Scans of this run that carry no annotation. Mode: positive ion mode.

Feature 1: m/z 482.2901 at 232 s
>50%: 125.9965 201.1456 208.0460 339.2598 464.2783
20-50%: 121.0752 133.0770 145.0782 147.0929 149.1098 159.0965 161.1104 173.1122 175.1280 189.1436 215.1625 321.2493 465.2828

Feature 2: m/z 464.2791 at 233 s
>50%: 125.9970 201.1461 215.1630 464.2781
20-50%: 107.0580 121.0754 133.0772 135.0928 147.0937 149.1097 159.0953 161.1115 175.1274 177.1070 189.1454 208.0477 216.1670 339.2595

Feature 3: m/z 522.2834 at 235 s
>50%: 147.9812 486.2621
20-50%: 487.2651 519.2935 520.2994
5-20%: 119.0597 121.0755 137.0367 151.0898 157.0799 161.0733 175.0916 190.0322 191.0861 207.0858 361.2410 503.2934 504.2744

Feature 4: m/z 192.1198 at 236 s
>50%: 91.0246 119.0235
5-20%: 65.0064 92.0269 107.0226 109.0388 118.0398 162.0343 192.1190
<5%: 105.0440

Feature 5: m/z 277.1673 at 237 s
>50%: 109.0377 121.0754 123.0546
20-50%: 105.0414 139.0888 147.0568 173.0758 173.1118 213.1468 231.1584 275.1512 277.1655
5-20%: 107.0207 145.0778 147.0932 149.0742 161.0742 229.1425

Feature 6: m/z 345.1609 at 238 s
>50%: 217.0692
20-50%: 243.0868
5-20%: 143.0629 145.0427 155.0628 157.0806 177.0344 197.0784 203.0537 203.0885 218.0729 229.0708 235.1334 253.1454 299.1534 345.1608
<5%: 161.0390 331.1832

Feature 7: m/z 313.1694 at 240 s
>50%: 159.0589
20-50%: 185.0768 195.0984 313.1697
5-20%: 107.0577 131.0609 143.0627 145.0412 157.0796 160.0620 169.0804 181.0805 209.1136 211.0939 251.1652 252.1364 267.1596 269.1769

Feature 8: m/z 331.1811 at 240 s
>50%: 203.0889
20-50%: 159.0586
5-20%: 145.0419 157.0429 157.0798 161.0747 171.0602 185.0774 188.0637 204.0932 209.1159 211.0965 215.0900 227.1277 229.1066 267.1608 313.1691 331.1806

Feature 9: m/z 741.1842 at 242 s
>50%: 147.0213
20-50%: 287.0434
5-20%: 148.0248 165.0336
<5%: 119.0232 288.0469

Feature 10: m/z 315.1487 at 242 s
>50%: 187.0565
20-50%: 213.0741
5-20%: 95.0562 140.0833 157.0435 158.0960 159.0596 171.0608 188.0602 199.0572 315.1478
<5%: 145.0414 197.0755 203.0909 209.1160 214.0778 227.1272 269.1413

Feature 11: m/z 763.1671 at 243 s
>50%: 763.1664
20-50%: 147.0210 477.1126
5-20%: 239.0532 309.0259 313.0573 478.1179
<5%: 119.0237 148.0242 184.0541 287.0420 308.0182 314.0597 361.0175 379.0280 479.1220 615.0815 633.0960

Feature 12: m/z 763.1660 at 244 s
>50%: 763.1663
20-50%: 147.0211 477.1134
5-20%: 148.0246 239.0538 308.0182 309.0238 313.0584 379.0277 478.1147
<5%: 119.0239 148.9981 184.0538 287.0415 314.0628 361.0137 615.0841 633.0948

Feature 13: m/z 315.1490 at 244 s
>50%: 187.0566
20-50%: 213.0741
5-20%: 131.0612 149.0735 157.0428 159.0591 159.0951 171.0605 188.0594 197.1142 199.0581 211.1290 215.1266 253.1800 269.1430 271.1913
<5%: 123.0913 271.1551

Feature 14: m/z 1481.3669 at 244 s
>50%: 147.0212
20-50%: 287.0432
5-20%: 148.0244 165.0335 455.1289
<5%: 288.0469 291.0746

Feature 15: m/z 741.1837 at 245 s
>50%: 147.0214
20-50%: 287.0436
5-20%: 119.0232 148.0249
<5%: 165.0340 288.0475

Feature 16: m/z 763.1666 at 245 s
>50%: 763.1661
20-50%: 147.0215 477.1105
5-20%: 239.0545 308.0200 313.0581 478.1125
<5%: 119.0237 148.0244 148.9990 184.0537 187.0187 287.0429 309.0252 314.0618 361.0159 379.0280 615.0797

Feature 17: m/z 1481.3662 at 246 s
>50%: 147.0212
20-50%: 287.0425
5-20%: 148.0250 165.0336 455.1282
<5%: 288.0479 291.0718 456.1335

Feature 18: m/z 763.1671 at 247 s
>50%: 763.1669
20-50%: 313.0588 477.1106
5-20%: 147.0212 184.0536 308.0180 309.0252 425.1551 478.1116
<5%: 167.0114 239.0534 255.1505 285.0624 287.0413 314.0614 363.2048 761.3752 761.4435

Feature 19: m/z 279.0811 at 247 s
>50%: 201.0286 219.0401 279.0803
5-20%: 173.0322 202.0321 220.0453
<5%: 171.0157

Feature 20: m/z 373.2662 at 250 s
>50%: 355.2543
20-50%: 145.0779 159.0949 199.1318 213.1469 254.1890 356.2596
5-20%: 119.0587 131.0617 147.0930 157.0799 171.0981 185.1140 227.1641 239.1655 245.1405 255.1959 337.2427

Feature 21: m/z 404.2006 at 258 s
>50%: 105.0419 121.0389
20-50%: 184.0544
5-20%: 91.0236 93.0411 106.0448 109.0734 119.0230 119.0599 121.0743 122.0431 129.0303 145.0774 147.0934 157.0786 159.0573 267.1085 335.2274

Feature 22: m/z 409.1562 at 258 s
>50%: 409.1555
20-50%: 184.0526
5-20%: 95.0552 107.0576 109.0750 135.0919 145.0774 157.0793 159.0585 161.1086 173.1143 251.1640 362.2621 407.2348
<5%: 124.9747 177.0736 199.1297 211.1340

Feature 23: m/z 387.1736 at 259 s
>50%: 105.0420
5-20%: 93.0403 103.0266 106.0458 107.0568 121.0404 123.0565 155.0655 169.0767 170.0878 173.0776 173.1122 184.0532 211.1280 253.1448 335.2248 353.2399 387.1679

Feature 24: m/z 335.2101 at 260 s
>50%: 335.2097
5-20%: 105.0416 107.0598 117.0441 121.0767 133.0771 147.0910 207.0822 225.0991 277.1673 317.1974 333.1959
<5%: 95.0588 119.0600 163.0916 173.0759 213.1507 216.1053

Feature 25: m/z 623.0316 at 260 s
>50%: 540.0038 623.0316
20-50%: 393.9644 477.9862 558.0153
5-20%: 289.9312 331.9444 351.9512 413.9714 415.9662 455.9836 475.9893 541.0053
<5%: 353.9482 373.9559 457.9833

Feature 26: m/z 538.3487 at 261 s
>50%: 184.0542
20-50%: 104.0791
5-20%: 185.0575 520.3375 521.3409
<5%: 86.0661 124.9748 502.3289

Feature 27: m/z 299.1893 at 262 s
>50%: 145.0781
20-50%: 299.1892
5-20%: 119.0592 131.0611 146.0816 147.0939 169.0803 171.0961 197.1134 284.1656
<5%: 105.0418 121.0752 130.0519 143.0621 157.0791 159.0949 183.0970 253.1800

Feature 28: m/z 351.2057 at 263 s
>50%: 207.0820
20-50%: 263.1121
5-20%: 95.0574 107.0576 138.0405 149.0725 163.0873 191.0868 204.0954 205.1044 222.1082 291.1431 333.1666 351.2102
<5%: 140.0837 208.0838 245.1008 275.1892

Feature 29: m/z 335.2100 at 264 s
>50%: 335.2085
20-50%: 189.1091 333.1935
5-20%: 81.0383 83.0552 91.0253 95.0557 109.0750 119.0610 131.0623 133.0758 135.0934 143.0645 145.0779 159.0941 207.0817 253.1797 317.2036

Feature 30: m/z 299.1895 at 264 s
>50%: 145.0782
20-50%: 299.1898
5-20%: 119.0598 131.0610 146.0815 147.0938 169.0804 197.1143
<5%: 105.0424 121.0748 129.0452 130.0537 143.0617 157.0791 171.0960 183.0983 253.1803 284.1656

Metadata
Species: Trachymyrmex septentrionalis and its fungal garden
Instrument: impact HD
Study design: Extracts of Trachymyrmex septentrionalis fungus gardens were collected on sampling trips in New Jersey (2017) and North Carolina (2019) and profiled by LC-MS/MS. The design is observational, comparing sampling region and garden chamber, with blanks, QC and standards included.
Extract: dichloromethane:methanol 2:1
Material: fungus garden
Latitude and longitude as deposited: 39.71 N, 74.66 W
Title: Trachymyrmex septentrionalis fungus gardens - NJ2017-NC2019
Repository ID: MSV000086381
